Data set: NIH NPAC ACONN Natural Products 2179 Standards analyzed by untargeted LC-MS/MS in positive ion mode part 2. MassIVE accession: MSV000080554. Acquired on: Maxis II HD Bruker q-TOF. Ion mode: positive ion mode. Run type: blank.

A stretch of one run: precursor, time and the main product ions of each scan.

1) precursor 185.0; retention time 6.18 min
mz[85.9]=3,
mz[94.0]=6,
mz[100.0]=3,
mz[103.0]=3,
mz[105.0]=2,
mz[105.0]=2,
mz[117.0]=100,
mz[118.0]=24,
mz[127.0]=21,
mz[128.0]=6,
mz[149.0]=9

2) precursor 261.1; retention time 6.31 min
mz[102.9]=5,
mz[105.1]=5,
mz[107.1]=7,
mz[116.0]=7,
mz[137.1]=5,
mz[147.1]=6,
mz[153.0]=7,
mz[163.0]=5,
mz[171.0]=12,
mz[172.0]=5,
mz[189.0]=4,
mz[189.1]=4,
mz[191.0]=6,
mz[203.1]=4,
mz[210.9]=10,
mz[228.9]=7,
mz[261.1]=6,
mz[261.1]=100

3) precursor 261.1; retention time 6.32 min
mz[93.0]=9,
mz[95.1]=4,
mz[133.1]=4,
mz[134.0]=11,
mz[145.1]=3,
mz[149.1]=5,
mz[155.1]=3,
mz[171.0]=16,
mz[178.4]=4,
mz[179.1]=3,
mz[189.0]=6,
mz[189.1]=3,
mz[194.0]=5,
mz[206.1]=8,
mz[210.9]=7,
mz[246.9]=5,
mz[251.9]=5,
mz[261.1]=100

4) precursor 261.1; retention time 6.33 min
mz[92.9]=9,
mz[96.1]=4,
mz[105.1]=3,
mz[107.1]=3,
mz[118.1]=4,
mz[128.1]=5,
mz[134.1]=3,
mz[146.1]=3,
mz[147.1]=4,
mz[153.0]=3,
mz[164.1]=4,
mz[171.0]=17,
mz[173.0]=6,
mz[189.0]=6,
mz[194.0]=8,
mz[210.9]=11,
mz[233.9]=3,
mz[261.1]=100

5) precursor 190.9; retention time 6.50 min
mz[105.0]=8,
mz[105.1]=12,
mz[108.9]=100,
mz[126.9]=5,
mz[147.1]=19,
mz[149.1]=5,
mz[149.9]=17,
mz[168.0]=13

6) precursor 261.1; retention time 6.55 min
mz[81.1]=3,
mz[105.1]=9,
mz[116.0]=3,
mz[128.1]=3,
mz[133.1]=3,
mz[134.1]=3,
mz[155.9]=4,
mz[160.1]=5,
mz[163.0]=4,
mz[171.0]=14,
mz[189.1]=5,
mz[191.0]=8,
mz[204.1]=5,
mz[214.8]=4,
mz[238.9]=4,
mz[243.9]=3,
mz[256.9]=4,
mz[261.1]=100

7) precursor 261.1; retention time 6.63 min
mz[79.0]=3,
mz[107.0]=7,
mz[116.0]=5,
mz[119.1]=3,
mz[122.1]=3,
mz[125.1]=4,
mz[127.0]=3,
mz[163.0]=3,
mz[171.0]=7,
mz[176.0]=4,
mz[189.0]=5,
mz[194.0]=13,
mz[210.9]=6,
mz[212.0]=3,
mz[217.1]=4,
mz[220.1]=4,
mz[233.9]=8,
mz[261.1]=100

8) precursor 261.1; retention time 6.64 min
mz[116.0]=7,
mz[117.0]=5,
mz[123.2]=6,
mz[134.0]=5,
mz[136.1]=5,
mz[149.0]=5,
mz[149.1]=6,
mz[171.0]=13,
mz[173.0]=6,
mz[189.0]=11,
mz[192.9]=5,
mz[194.0]=6,
mz[210.9]=5,
mz[233.9]=5,
mz[238.9]=12,
mz[246.9]=7,
mz[251.9]=11,
mz[261.1]=100

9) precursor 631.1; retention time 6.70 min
mz[91.0]=8,
mz[108.0]=4,
mz[159.0]=7,
mz[163.0]=4,
mz[176.1]=3,
mz[192.9]=3,
mz[196.6]=4,
mz[227.0]=9,
mz[381.0]=3,
mz[392.9]=3,
mz[395.2]=3,
mz[444.9]=3,
mz[585.6]=3,
mz[627.8]=3,
mz[631.0]=4,
mz[631.1]=100,
mz[631.3]=9,
mz[631.5]=14

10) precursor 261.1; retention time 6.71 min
mz[81.7]=7,
mz[83.0]=5,
mz[94.1]=5,
mz[103.1]=8,
mz[115.7]=5,
mz[119.1]=9,
mz[132.9]=5,
mz[148.1]=6,
mz[150.1]=4,
mz[153.0]=5,
mz[159.1]=5,
mz[164.1]=4,
mz[171.0]=11,
mz[176.0]=6,
mz[194.0]=9,
mz[238.9]=6,
mz[251.9]=6,
mz[261.1]=100

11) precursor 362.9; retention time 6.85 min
mz[91.0]=35,
mz[135.0]=19,
mz[136.0]=9,
mz[159.0]=100,
mz[160.0]=8,
mz[226.9]=13,
mz[227.0]=36,
mz[265.1]=8,
mz[295.1]=4,
mz[296.1]=8,
mz[325.0]=5,
mz[361.3]=6,
mz[363.2]=18

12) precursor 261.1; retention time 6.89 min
mz[74.9]=3,
mz[105.1]=3,
mz[119.1]=5,
mz[131.0]=4,
mz[140.8]=6,
mz[141.1]=4,
mz[143.1]=5,
mz[158.1]=3,
mz[161.1]=10,
mz[163.0]=4,
mz[164.1]=4,
mz[171.0]=4,
mz[194.0]=11,
mz[206.1]=4,
mz[206.2]=5,
mz[238.0]=4,
mz[261.1]=13,
mz[261.1]=100

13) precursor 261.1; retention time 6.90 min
mz[92.9]=4,
mz[106.0]=4,
mz[116.0]=4,
mz[127.0]=6,
mz[127.1]=6,
mz[131.1]=5,
mz[132.1]=22,
mz[133.1]=8,
mz[143.3]=9,
mz[146.1]=4,
mz[160.1]=3,
mz[171.0]=8,
mz[179.0]=5,
mz[194.0]=11,
mz[200.1]=5,
mz[203.1]=8,
mz[219.1]=4,
mz[261.1]=100

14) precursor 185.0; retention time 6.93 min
mz[75.9]=4,
mz[77.9]=3,
mz[94.0]=7,
mz[97.0]=4,
mz[99.0]=3,
mz[112.0]=6,
mz[114.0]=6,
mz[117.0]=100,
mz[118.0]=35,
mz[119.0]=7,
mz[126.0]=5,
mz[127.0]=28,
mz[128.0]=11,
mz[131.0]=8,
mz[134.0]=4,
mz[135.0]=6,
mz[149.0]=4

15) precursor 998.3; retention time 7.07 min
mz[73.0]=14,
mz[91.1]=44,
mz[149.0]=13,
mz[167.1]=27,
mz[223.1]=27,
mz[225.0]=42,
mz[239.1]=16,
mz[285.0]=54,
mz[299.1]=99,
mz[300.1]=19,
mz[355.1]=100,
mz[356.1]=27,
mz[359.0]=53,
mz[360.0]=14,
mz[371.1]=61,
mz[372.1]=18,
mz[429.1]=29,
mz[445.1]=28

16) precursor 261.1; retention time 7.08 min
mz[74.9]=7,
mz[105.1]=9,
mz[107.1]=7,
mz[118.0]=5,
mz[119.1]=5,
mz[131.1]=6,
mz[133.1]=6,
mz[162.9]=6,
mz[165.1]=6,
mz[171.0]=13,
mz[189.0]=5,
mz[189.1]=7,
mz[191.0]=5,
mz[194.0]=8,
mz[210.9]=6,
mz[217.0]=5,
mz[228.9]=8,
mz[261.1]=100

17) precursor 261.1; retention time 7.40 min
mz[100.3]=4,
mz[105.1]=4,
mz[107.1]=3,
mz[111.0]=7,
mz[116.0]=4,
mz[125.0]=4,
mz[161.1]=3,
mz[174.1]=5,
mz[176.0]=4,
mz[192.9]=3,
mz[194.0]=3,
mz[206.1]=3,
mz[220.2]=2,
mz[221.0]=15,
mz[221.9]=3,
mz[228.9]=3,
mz[228.9]=6,
mz[261.1]=100

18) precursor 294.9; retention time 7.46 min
mz[91.0]=100,
mz[91.1]=9,
mz[104.0]=10,
mz[109.0]=6,
mz[131.2]=6,
mz[136.0]=5,
mz[159.0]=76,
mz[182.1]=6,
mz[226.1]=9,
mz[227.0]=32,
mz[253.2]=5,
mz[295.1]=6

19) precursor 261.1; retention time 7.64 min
mz[91.1]=3,
mz[92.9]=3,
mz[105.1]=3,
mz[119.1]=2,
mz[121.1]=3,
mz[143.1]=2,
mz[161.1]=3,
mz[171.0]=6,
mz[189.1]=6,
mz[193.1]=2,
mz[217.1]=4,
mz[232.1]=3,
mz[238.9]=2,
mz[246.9]=2,
mz[250.2]=2,
mz[261.1]=100,
mz[261.2]=2,
mz[261.3]=5

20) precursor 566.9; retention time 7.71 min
mz[91.0]=44,
mz[159.0]=34,
mz[227.0]=100,
mz[227.9]=2,
mz[282.3]=4,
mz[294.9]=8,
mz[295.1]=2,
mz[311.3]=3,
mz[362.9]=19,
mz[430.9]=4

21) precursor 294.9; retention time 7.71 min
mz[91.0]=49,
mz[159.0]=86,
mz[159.8]=4,
mz[176.1]=7,
mz[227.0]=100,
mz[238.1]=12,
mz[295.1]=6

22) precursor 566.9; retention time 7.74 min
mz[91.0]=41,
mz[159.0]=39,
mz[226.9]=2,
mz[227.0]=100,
mz[228.0]=6,
mz[282.3]=3,
mz[283.3]=3,
mz[294.9]=7,
mz[362.9]=13,
mz[430.9]=5

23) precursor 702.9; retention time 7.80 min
mz[91.0]=39,
mz[159.0]=57,
mz[227.0]=100,
mz[228.0]=2,
mz[294.9]=10,
mz[362.9]=43,
mz[430.9]=25,
mz[498.9]=4

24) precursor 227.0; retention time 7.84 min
mz[105.0]=10,
mz[113.0]=9,
mz[117.0]=30,
mz[118.0]=19,
mz[119.0]=100,
mz[120.0]=28,
mz[127.0]=19,
mz[128.0]=8,
mz[133.0]=16,
mz[135.2]=19,
mz[137.0]=11,
mz[140.9]=8,
mz[156.0]=9,
mz[162.0]=9,
mz[176.0]=15,
mz[194.1]=9,
mz[203.9]=10,
mz[212.1]=9

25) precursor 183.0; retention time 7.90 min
mz[71.3]=6,
mz[72.9]=25,
mz[75.0]=6,
mz[90.9]=71,
mz[98.0]=100,
mz[100.9]=16,
mz[109.0]=26,
mz[114.0]=68,
mz[116.0]=19,
mz[118.9]=33,
mz[132.0]=37,
mz[133.0]=10,
mz[134.0]=10,
mz[137.0]=33,
mz[142.0]=38,
mz[156.0]=6,
mz[160.0]=52,
mz[178.0]=11

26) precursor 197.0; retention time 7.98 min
mz[89.0]=28,
mz[90.9]=27,
mz[105.1]=14,
mz[109.0]=14,
mz[119.0]=15,
mz[119.9]=16,
mz[132.9]=12,
mz[134.9]=16,
mz[135.0]=100,
mz[135.1]=30,
mz[141.0]=17,
mz[151.0]=23,
mz[153.0]=29,
mz[167.0]=13,
mz[169.0]=14,
mz[179.1]=24,
mz[185.0]=14,
mz[187.0]=16

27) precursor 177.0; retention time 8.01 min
mz[77.0]=20,
mz[78.5]=37,
mz[86.0]=83,
mz[87.5]=86,
mz[91.1]=48,
mz[95.0]=89,
mz[96.0]=23,
mz[96.0]=50,
mz[96.5]=100,
mz[98.1]=20,
mz[104.0]=45,
mz[109.0]=30,
mz[117.5]=45,
mz[118.5]=45,
mz[120.0]=29,
mz[125.0]=19,
mz[133.0]=21,
mz[147.0]=28

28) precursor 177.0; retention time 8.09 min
mz[72.9]=21,
mz[87.0]=19,
mz[87.5]=100,
mz[88.0]=16,
mz[91.0]=12,
mz[91.4]=11,
mz[95.0]=74,
mz[95.1]=11,
mz[96.0]=11,
mz[96.5]=15,
mz[108.5]=22,
mz[112.7]=12,
mz[116.0]=38,
mz[116.5]=15,
mz[117.5]=34,
mz[118.0]=27,
mz[118.5]=37,
mz[137.0]=12

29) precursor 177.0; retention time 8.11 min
mz[86.0]=29,
mz[87.0]=28,
mz[87.5]=22,
mz[88.0]=34,
mz[91.1]=31,
mz[95.0]=100,
mz[95.5]=25,
mz[96.0]=17,
mz[96.5]=61,
mz[97.5]=21,
mz[104.0]=84,
mz[105.0]=29,
mz[108.5]=25,
mz[116.0]=23,
mz[117.0]=36,
mz[117.5]=64,
mz[133.0]=18,
mz[136.0]=19

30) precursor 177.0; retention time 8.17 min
mz[78.4]=17,
mz[78.5]=44,
mz[79.0]=16,
mz[87.5]=14,
mz[87.5]=49,
mz[95.0]=100,
mz[96.0]=29,
mz[96.5]=37,
mz[97.5]=48,
mz[99.5]=12,
mz[104.0]=86,
mz[105.0]=53,
mz[105.5]=24,
mz[108.5]=22,
mz[117.0]=13,
mz[117.5]=42,
mz[146.0]=24,
mz[147.0]=40
